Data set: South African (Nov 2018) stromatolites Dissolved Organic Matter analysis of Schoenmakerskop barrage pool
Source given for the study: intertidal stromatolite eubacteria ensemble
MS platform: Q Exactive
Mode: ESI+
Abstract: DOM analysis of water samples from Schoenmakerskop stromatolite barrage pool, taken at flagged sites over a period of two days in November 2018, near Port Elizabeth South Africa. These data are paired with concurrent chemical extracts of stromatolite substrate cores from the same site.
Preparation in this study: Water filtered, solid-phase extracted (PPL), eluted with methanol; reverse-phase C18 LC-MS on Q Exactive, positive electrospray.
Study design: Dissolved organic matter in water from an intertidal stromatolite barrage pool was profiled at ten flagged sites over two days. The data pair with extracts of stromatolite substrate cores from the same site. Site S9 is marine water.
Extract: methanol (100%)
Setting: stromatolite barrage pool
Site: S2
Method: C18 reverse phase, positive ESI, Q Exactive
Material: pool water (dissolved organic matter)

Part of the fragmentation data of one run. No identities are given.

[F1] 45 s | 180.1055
strong (>30%): 180.1048
medium (5-30%): 96.9951 97.9913 116.0018 120.8783
weak (<5%): 84.9598 115.0057 134.0124 141.9700 162.0915

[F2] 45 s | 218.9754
strong (>30%): 118.8804 172.9404 172.9514 177.9174 190.9504 195.9280
medium (5-30%): 154.9411 159.9068 195.9565 213.9675

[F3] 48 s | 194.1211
strong (>30%): 194.1206
medium (5-30%): 96.9952 141.9703 170.9731 176.1100
weak (<5%): 82.9333 115.0058 118.9543 120.8784 142.9781

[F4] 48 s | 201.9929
strong (>30%): 97.0076 130.0079 148.0184
medium (5-30%): 78.9972 84.9598 97.9913 116.0019 120.0236 161.0125 178.9870

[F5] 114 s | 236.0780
strong (>30%): 193.0594 218.0669 236.0762
medium (5-30%): 165.0650 190.0722 191.0566 194.0672 201.0405 218.1151
weak (<5%): 176.0453

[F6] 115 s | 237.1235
strong (>30%): 120.0808 237.1269
medium (5-30%): 136.0757 146.0600 164.0706 174.0552 192.0655 194.0632 219.0710 219.1129

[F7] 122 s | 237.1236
strong (>30%): 120.0808 237.1271
medium (5-30%): 87.0442 178.0497 194.0628 219.0773 219.1128
weak (<5%): 177.1022 178.0860 191.1172

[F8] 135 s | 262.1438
strong (>30%): 173.0709 216.1136 218.1290 244.1089 262.1453
medium (5-30%): 145.0760 189.0658 191.0816 217.0609 244.1353

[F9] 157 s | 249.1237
strong (>30%): 249.1255
medium (5-30%): 231.0783 231.1126
weak (<5%): 125.0233 189.1027 203.0817 203.1180 205.1329 221.0920 221.1281

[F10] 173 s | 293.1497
strong (>30%): 177.0546 293.1514
medium (5-30%): 145.0284 275.1036 275.1400 276.1224
weak (<5%): 100.0757 231.1491 247.1098 247.1447

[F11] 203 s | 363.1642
strong (>30%): 345.1354 363.1599
medium (5-30%): 305.1572
weak (<5%): 149.0708 284.1180 288.1375 317.1404 327.1257

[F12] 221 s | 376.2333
strong (>30%): 236.1494 358.2224
medium (5-30%): 95.0855 144.1019 340.2123 358.1257 358.1678
weak (<5%): 123.0805 330.1376 340.1595

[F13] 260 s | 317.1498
strong (>30%): 317.1515
medium (5-30%): 114.0914 176.1282 257.1282 299.1385
weak (<5%): 111.0441 174.0912 271.1068 273.1604 299.1019

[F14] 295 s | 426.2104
strong (>30%): 141.0658 269.1245
medium (5-30%): 299.1346 391.1413 409.1876
weak (<5%): 113.0709 159.0765 345.1351 363.1458 373.1674

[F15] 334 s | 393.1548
strong (>30%): 89.0597 179.1064 241.1224 311.1277 329.1386 347.1495 357.1329 375.1435 375.1823 393.1511

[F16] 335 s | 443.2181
strong (>30%): 222.1125 408.1744 443.2226
medium (5-30%): 109.0647 362.1678 364.2476 390.1582 425.1562 425.2018 426.1935

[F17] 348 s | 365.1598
strong (>30%): 259.1325 283.1329 301.1436 301.1799 319.1544 329.1385 329.1751 347.1483 347.1887 365.1555

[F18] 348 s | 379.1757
strong (>30%): 315.1593 343.1545 361.1648 379.1721
medium (5-30%): 255.1380 287.1642 297.1485 301.1437 333.1700 361.1261

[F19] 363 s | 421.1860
strong (>30%): 123.0804 135.0801 161.0961 297.1459 311.1616 339.1565 357.1673 375.1819 385.1617 403.1749

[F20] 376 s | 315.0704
strong (>30%): 315.0700
medium (5-30%): 278.1042
weak (<5%): 237.1278 247.0326 269.1208 269.1549 277.0963 288.0593 297.1145 297.1498

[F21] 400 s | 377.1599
strong (>30%): 135.0803 313.1430 313.1799 331.1540 341.1749 359.1483 359.1862 377.1571
medium (5-30%): 271.1329 341.1382

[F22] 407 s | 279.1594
strong (>30%): 99.0440 279.1572
medium (5-30%): 93.0699 105.0700 109.0648 119.0855 133.1011 145.1011 159.1168 261.1485

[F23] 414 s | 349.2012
strong (>30%): 285.1487 285.1848 303.1590 303.1954 313.1796 331.1536 331.1906 349.1984
medium (5-30%): 243.1377 289.1799

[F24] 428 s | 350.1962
strong (>30%): 139.0753 273.1482 315.1586 333.1695 350.1989
medium (5-30%): 149.0963 269.1532 287.1638 297.1481 332.1899

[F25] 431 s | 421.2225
strong (>30%): 87.0442 95.0855 107.0855 119.0854 123.0804 133.1010 385.2037 403.1721 403.2130 421.2265

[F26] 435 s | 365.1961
strong (>30%): 101.0598 107.0855 121.1012 123.0805 245.1539 301.1800 319.1906 329.1749 347.1855 365.1932

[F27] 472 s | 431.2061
strong (>30%): 107.0855 109.1012 119.0854 367.1885 413.1895 413.2350 431.2015
medium (5-30%): 93.0699 95.0855 121.1012

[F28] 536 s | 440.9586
strong (>30%): 373.9352 420.9523
medium (5-30%): 242.9513 354.9612 371.9396 400.9460 440.9581
weak (<5%): 93.0697 95.0855 107.0856

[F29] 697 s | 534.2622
strong (>30%): 461.2332 534.2605
medium (5-30%): 433.2384 447.2157 519.2386
weak (<5%): 89.0596 434.2458 462.2438 475.2448 506.2614

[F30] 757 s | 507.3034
strong (>30%): 97.0284 507.3022
medium (5-30%): 164.9889 194.9997 237.0102 371.1613
weak (<5%): 104.9682 138.9733 176.9901 219.0002

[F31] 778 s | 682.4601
strong (>30%): 479.2343 535.2969 591.3594 647.4220
medium (5-30%): 367.1091 423.1718 497.2437 553.3060 609.3705 665.4332

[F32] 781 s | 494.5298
strong (>30%): 494.5272
medium (5-30%): 270.2792 385.1783 414.3271
weak (<5%): 85.1012 85.9441 165.1444 182.0646 222.2201 369.2984

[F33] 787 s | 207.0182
strong (>30%): 115.9640 133.9745
medium (5-30%): 116.9718 156.9907 165.9909 184.0014
weak (<5%): 148.0864 165.1135 190.0975 207.0174
